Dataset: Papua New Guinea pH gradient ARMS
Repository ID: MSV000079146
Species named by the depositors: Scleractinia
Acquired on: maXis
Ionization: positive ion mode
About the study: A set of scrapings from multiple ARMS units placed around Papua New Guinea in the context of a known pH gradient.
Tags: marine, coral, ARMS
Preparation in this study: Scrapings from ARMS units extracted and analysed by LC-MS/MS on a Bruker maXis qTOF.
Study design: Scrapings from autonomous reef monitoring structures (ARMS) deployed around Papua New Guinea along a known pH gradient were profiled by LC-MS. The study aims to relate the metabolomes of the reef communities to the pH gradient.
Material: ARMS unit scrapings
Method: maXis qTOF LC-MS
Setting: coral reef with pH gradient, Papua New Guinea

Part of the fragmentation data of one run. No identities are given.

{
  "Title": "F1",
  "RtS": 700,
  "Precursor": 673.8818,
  "masses": [124.835, 129.985, 158.962, 200.950, 226.952, 227.960, 242.924, 264.939, 265.964, 268.942, 294.951, 311.020, 313.143, 333.093, 333.943, 334.955, 336.933, 354.905, 366.910, 393.211, 393.302, 401.933, 404.919, 431.914, 447.918, 505.945, 511.921, 671.478],
  "heights": [115, 110, 289, 506, 675, 202, 266, 143, 999, 153, 176, 164, 102, 153, 123, 133, 233, 138, 102, 105, 140, 176, 279, 133, 118, 120, 118, 146]
}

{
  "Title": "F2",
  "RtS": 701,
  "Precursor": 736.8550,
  "masses": [158.971, 226.959, 226.995, 227.962, 242.939, 264.219, 265.995, 294.948, 321.068, 362.940, 363.943, 367.169, 397.906, 430.929, 431.955, 463.220, 498.923, 498.977, 501.900, 516.907, 529.907, 531.888, 566.919, 634.897, 702.884, 704.862, 712.109, 732.849],
  "heights": [166, 999, 78, 166, 100, 119, 80, 131, 100, 312, 76, 81, 76, 343, 98, 92, 260, 85, 73, 109, 87, 90, 124, 95, 122, 78, 71, 75]
}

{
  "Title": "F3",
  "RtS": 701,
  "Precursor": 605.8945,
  "masses": [106.956, 129.994, 148.003, 158.971, 198.968, 200.959, 217.927, 221.982, 226.959, 243.944, 264.941, 265.969, 278.081, 331.283, 336.944, 338.113, 362.932, 365.809, 378.927, 400.965, 443.223, 497.327, 501.410, 534.378, 539.396, 576.405, 603.430, 603.528],
  "heights": [93, 290, 115, 253, 95, 519, 97, 243, 593, 130, 103, 999, 115, 105, 91, 91, 132, 107, 87, 107, 111, 97, 101, 113, 97, 144, 144, 89]
}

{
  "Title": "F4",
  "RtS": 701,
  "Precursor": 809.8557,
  "masses": [63.955, 129.990, 135.009, 150.131, 158.971, 226.960, 227.961, 265.973, 268.964, 294.949, 309.130, 333.972, 362.940, 379.113, 379.943, 401.956, 402.964, 430.927, 439.252, 469.946, 498.962, 537.931, 539.946, 540.936, 566.919, 634.894, 676.914, 682.200],
  "heights": [224, 150, 150, 567, 333, 999, 259, 483, 189, 240, 176, 349, 448, 154, 173, 170, 154, 256, 170, 275, 170, 173, 150, 166, 218, 234, 160, 163]
}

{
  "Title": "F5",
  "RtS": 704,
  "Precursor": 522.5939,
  "masses": [130.014, 132.987, 158.988, 185.008, 200.982, 202.933, 226.982, 234.234, 375.028, 385.253, 401.285, 406.176, 414.348, 431.328, 458.415, 501.588, 515.768, 520.457, 520.698],
  "heights": [336, 343, 390, 414, 304, 297, 999, 351, 336, 343, 273, 219, 281, 382, 429, 312, 125, 257, 297]
}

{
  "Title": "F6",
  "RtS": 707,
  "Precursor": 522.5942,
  "masses": [135.045, 159.013, 201.010, 227.017, 231.225, 253.053, 271.050, 273.000, 277.226, 300.251, 343.254, 378.292, 387.397, 389.394, 463.412, 482.505, 519.595, 520.685, 520.726],
  "heights": [788, 539, 631, 999, 749, 578, 539, 657, 697, 709, 749, 539, 486, 500, 329, 539, 394, 381, 605]
}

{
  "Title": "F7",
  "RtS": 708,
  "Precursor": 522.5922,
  "masses": [47.996, 91.006, 136.050, 159.010, 227.022, 237.166, 252.957, 266.040, 277.194, 285.181, 315.302, 323.248, 350.228, 374.386, 386.303, 387.298, 417.389, 437.333, 455.288, 460.497, 516.260, 520.402, 520.725, 520.870],
  "heights": [283, 745, 432, 403, 566, 611, 775, 715, 358, 238, 343, 999, 417, 626, 581, 745, 656, 507, 686, 581, 313, 552, 641, 298]
}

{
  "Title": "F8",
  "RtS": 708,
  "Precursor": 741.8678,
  "masses": [201.020, 227.022, 243.003, 251.199, 266.049, 267.051, 297.029, 297.122, 334.066, 336.062, 337.040, 365.052, 371.353, 379.037, 380.053, 402.068, 403.377, 405.053, 429.187, 431.039, 442.049, 469.265, 470.068, 471.419, 473.106, 559.013, 681.050, 685.658],
  "heights": [152, 999, 313, 149, 447, 158, 220, 202, 161, 183, 413, 152, 143, 168, 133, 360, 136, 180, 133, 183, 152, 149, 202, 155, 136, 136, 140, 226]
}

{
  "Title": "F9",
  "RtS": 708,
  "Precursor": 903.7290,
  "masses": [146.005, 150.178, 159.010, 218.980, 227.022, 228.024, 244.303, 295.032, 321.050, 363.041, 407.381, 424.015, 431.052, 431.127, 432.060, 499.059, 500.088, 538.099, 567.070, 569.059, 587.680, 624.686, 635.082, 703.095, 761.088, 897.093, 898.142, 901.043],
  "heights": [90, 108, 319, 90, 999, 175, 101, 223, 97, 926, 92, 105, 992, 103, 308, 629, 110, 87, 421, 113, 85, 110, 170, 152, 138, 117, 85, 89]
}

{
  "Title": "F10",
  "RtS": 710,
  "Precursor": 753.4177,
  "masses": [159.007, 201.018, 216.983, 227.015, 266.048, 295.026, 359.322, 363.033, 405.040, 427.092, 431.023, 435.006, 448.020, 481.325, 499.044, 515.018, 551.032, 661.017, 685.630, 685.788, 686.631, 686.721, 687.631, 709.587, 710.579, 711.588, 712.565, 712.613],
  "heights": [72, 69, 81, 113, 95, 124, 65, 377, 77, 66, 88, 95, 69, 85, 69, 63, 65, 70, 999, 77, 403, 94, 118, 114, 91, 76, 69, 73]
}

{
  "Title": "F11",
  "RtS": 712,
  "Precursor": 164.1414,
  "masses": [94.087, 105.083, 106.087, 107.099, 117.094, 120.107, 121.115, 134.126, 135.134, 136.135, 136.840, 148.145, 148.174, 148.960, 149.150, 150.154, 159.853],
  "heights": [92, 84, 111, 92, 113, 244, 76, 868, 999, 227, 86, 233, 35, 84, 352, 117, 41]
}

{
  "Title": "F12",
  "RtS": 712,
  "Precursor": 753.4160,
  "masses": [130.018, 158.996, 216.988, 218.969, 227.000, 229.010, 266.020, 267.033, 363.008, 402.036, 431.007, 434.992, 443.314, 462.963, 470.027, 470.057, 530.982, 533.598, 541.013, 566.945, 635.999, 685.585, 686.592, 687.590, 690.136, 703.608, 709.521, 712.532],
  "heights": [145, 409, 160, 175, 639, 151, 172, 197, 194, 246, 148, 151, 166, 184, 181, 151, 178, 154, 206, 188, 157, 999, 467, 166, 184, 148, 227, 206]
}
